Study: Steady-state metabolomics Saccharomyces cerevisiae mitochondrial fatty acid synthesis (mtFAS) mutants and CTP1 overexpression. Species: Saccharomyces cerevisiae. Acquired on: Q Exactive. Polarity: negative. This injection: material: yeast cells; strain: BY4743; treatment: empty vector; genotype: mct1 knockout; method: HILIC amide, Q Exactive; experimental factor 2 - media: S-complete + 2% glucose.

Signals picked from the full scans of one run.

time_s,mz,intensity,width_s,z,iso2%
161,187.074,6.5e6,19,-,-
161,134.060,6.0e6,9,-,-
161,135.031,6.0e6,4,-,-
161,200.058,6.0e6,20,1,-
161,158.036,5.6e6,10,-,-
161,181.052,5.5e6,2,-,-
161,185.047,4.9e6,2,-,-
161,427.322,4.8e6,4,-,-
161,118.005,4.6e6,4,-,-
161,278.116,4.5e6,2,-,-
161,104.026,4.4e6,5,-,-
161,123.020,4.1e6,10,-,-
161,186.042,3.7e6,4,-,-
161,276.100,3.6e6,1,-,-
161,176.047,3.6e6,2,-,-
161,93.021,3.5e6,2,-,-
161,239.069,3.4e6,2,-,-
161,162.031,3.3e6,20,-,-
161,171.031,3.2e6,4,-,-
161,130.046,3.1e6,13,-,-
161,185.058,3.1e6,2,-,-
161,177.042,3.0e6,4,-,-
161,317.127,3.0e6,1,-,-
161,173.058,2.9e6,4,-,-
161,215.069,2.9e6,5,-,-
161,203.058,2.9e6,2,-,-
161,138.031,2.8e6,5,-,-
161,94.005,2.8e6,1,-,-
161,176.058,2.8e6,19,-,-
161,165.042,2.7e6,1,-,-
161,216.053,2.5e6,2,-,-
161,149.036,2.5e6,1,-,-
161,332.137,2.5e6,3,-,-
161,318.122,2.3e6,2,-,-
161,197.047,2.3e6,2,-,-
161,183.031,2.2e6,5,-,-
161,123.032,2.2e6,6,-,-
161,136.015,2.2e6,8,-,-
161,218.068,2.1e6,1,-,-
161,238.073,2.1e6,1,-,-
161,251.069,2.0e6,7,-,-
161,162.042,2.0e6,2,-,-
161,154.041,1.9e6,5,-,-
161,188.047,1.8e6,2,-,-
161,194.047,1.8e6,4,-,-
161,215.057,1.8e6,4,-,-
161,220.063,1.8e6,3,-,-
161,342.122,1.7e6,4,-,-
161,163.026,1.6e6,2,-,-
161,144.032,1.6e6,8,-,-
161,203.069,1.6e6,2,-,-
161,238.092,1.5e6,1,-,-
161,271.095,1.5e6,5,-,-
161,160.027,1.4e6,1,-,-
161,126.031,1.4e6,2,-,-
161,269.079,1.4e6,2,-,-
161,210.042,1.4e6,5,-,-
161,202.037,1.4e6,2,-,-
161,186.085,1.3e6,3,-,-
162,143.037,8.6e6,4,1,22
162,223.074,8.2e6,4,1,-
162,170.047,8.2e6,12,1,-
162,148.063,6.8e6,4,-,-
162,238.085,6.1e6,1,-,-
162,160.063,5.3e6,5,-,-
162,132.021,4.8e6,4,-,-
162,197.058,4.6e6,3,-,-
162,250.085,4.3e6,3,-,-
162,212.058,3.8e6,4,-,-
162,174.042,3.7e6,8,-,-
162,134.047,3.6e6,1,-,-
162,189.042,3.6e6,3,-,-
162,226.085,3.4e6,1,-,-
162,119.037,3.3e6,3,-,-
162,209.058,2.9e6,1,-,-
162,135.020,2.9e6,12,-,-
162,221.058,2.8e6,2,-,-
162,262.084,2.8e6,3,-,-
162,156.032,2.6e6,4,-,-
162,132.032,2.3e6,1,-,-
162,236.069,2.3e6,1,-,-
162,96.009,2.2e6,2,-,-
162,183.042,2.2e6,2,-,-
162,179.058,2.2e6,2,-,-
162,175.026,2.2e6,2,-,-
162,224.069,2.1e6,2,-,-
162,217.084,2.0e6,2,-,-
162,174.031,1.9e6,2,-,-
162,248.069,1.8e6,2,-,-
162,212.069,1.8e6,2,-,-
162,137.047,1.8e6,3,-,-
162,254.079,1.7e6,4,-,-
162,148.015,1.7e6,2,-,-
162,201.042,1.6e6,2,-,-
162,160.015,1.6e6,2,-,-
162,204.053,1.5e6,2,-,-
162,225.053,1.4e6,21,-,-
162,159.043,1.4e6,2,-,-
162,124.015,3.2e6,5,-,-
162,101.000,2.5e6,4,-,-
162,479.160,1.6e6,4,-,-
163,135.945,2.5e6,5,-,-
163,131.072,9.2e6,4,-,-
163,135.971,4.0e6,1,-,-
163,84.029,2.6e6,11,-,-
163,94.981,2.2e6,3,-,-
163,137.987,1.5e6,3,-,-
163,180.042,1.4e6,6,-,-
163,113.061,2.0e6,3,-,-
163,142.016,1.7e6,7,-,-
163,92.014,1.4e6,19,-,-
164,133.052,9.5e6,1,-,-
164,106.046,3.7e6,5,-,-
164,290.116,3.0e6,1,-,-
164,321.121,2.5e6,5,-,-
164,106.047,1.9e6,2,-,-
164,265.084,1.9e6,3,-,-
164,211.098,1.5e6,4,-,-
164,428.325,1.3e6,4,-,-
164,90.013,2.7e6,4,-,-
164,91.013,1.7e6,5,-,-
164,103.018,1.6e6,2,-,-
164,169.040,1.5e6,12,-,-
164,121.030,9.3e6,1,-,-
164,116.051,4.9e6,3,-,-
164,165.056,4.3e6,5,-,-
164,169.992,3.5e6,2,-,-
164,100.004,2.8e6,3,-,-
164,171.103,2.7e6,2,-,-
164,457.332,2.6e6,2,-,-
164,315.254,2.5e6,3,-,-
164,569.273,2.3e6,5,-,-
164,287.223,1.9e6,3,-,-
164,215.165,1.5e6,3,-,-
164,128.018,5.7e6,2,-,-
164,126.002,5.7e6,3,-,-
164,571.289,2.6e6,6,1,-
164,232.011,1.3e6,3,-,-
165,643.434,1.5e6,6,-,-
165,450.262,1.0e7,5,-,-
165,101.025,8.7e6,3,-,-
165,277.122,4.9e6,5,-,-
165,241.121,2.7e6,3,-,-
165,85.030,2.6e6,4,-,-
165,291.100,2.5e6,3,-,-
165,280.131,2.4e6,6,-,-
165,113.025,2.2e6,4,-,-
165,71.014,2.0e6,4,-,-
165,319.133,2.0e6,3,-,-
165,89.025,1.6e6,3,-,-
165,229.121,1.5e6,6,-,-
165,254.105,1.4e6,4,-,-
165,256.132,1.3e6,2,-,-
166,115.077,2.4e6,2,-,-
166,343.140,1.0e7,4,-,-
166,274.093,4.7e6,3,-,-
166,714.508,2.1e6,3,-,-
167,82.041,5.9e6,2,-,-
167,82.030,5.1e6,2,-,-
167,135.040,2.0e6,5,-,-
167,106.046,2.0e6,1,-,-
167,133.056,1.6e6,12,-,-
167,134.047,9.0e6,3,-,-
167,451.266,2.6e6,5,-,-
167,81.046,3.6e6,3,-,-
167,344.144,1.8e6,4,-,-
167,775.531,1.8e6,4,-,-
167,115.040,1.5e6,4,-,-
168,535.315,9.0e6,3,1,-
168,771.530,7.6e6,3,1,-
168,788.545,6.5e6,2,1,12
168,357.155,5.8e6,2,1,-
168,774.529,3.0e6,2,-,-
168,494.252,1.5e6,4,-,-
169,687.480,1.7e6,4,-,-
169,297.143,1.4e6,2,-,-
170,151.099,1.3e6,5,-,-
170,81.046,3.6e6,3,-,-
170,528.286,1.8e6,10,-,-
170,539.318,1.4e6,16,-,-
170,478.294,5.3e6,4,1,-
171,552.331,8.9e6,5,1,-
171,538.315,4.5e6,4,-,-
171,686.477,3.8e6,4,-,-
171,536.319,2.7e6,5,-,-
171,235.088,1.5e6,5,-,-
171,82.041,5.5e6,3,-,-
171,106.045,3.7e6,1,-,-
171,144.045,2.5e6,2,-,-
171,106.046,1.9e6,2,-,-
172,121.030,4.2e6,2,-,-
173,238.110,1.5e6,6,-,-
173,317.127,1.4e6,6,-,-
174,188.094,5.5e6,8,-,-
174,224.094,4.6e6,12,-,-
174,197.083,4.1e6,4,-,-
174,214.110,3.2e6,5,-,-
174,226.110,3.0e6,2,-,-
174,253.121,2.7e6,4,-,-
174,215.105,2.7e6,5,-,-
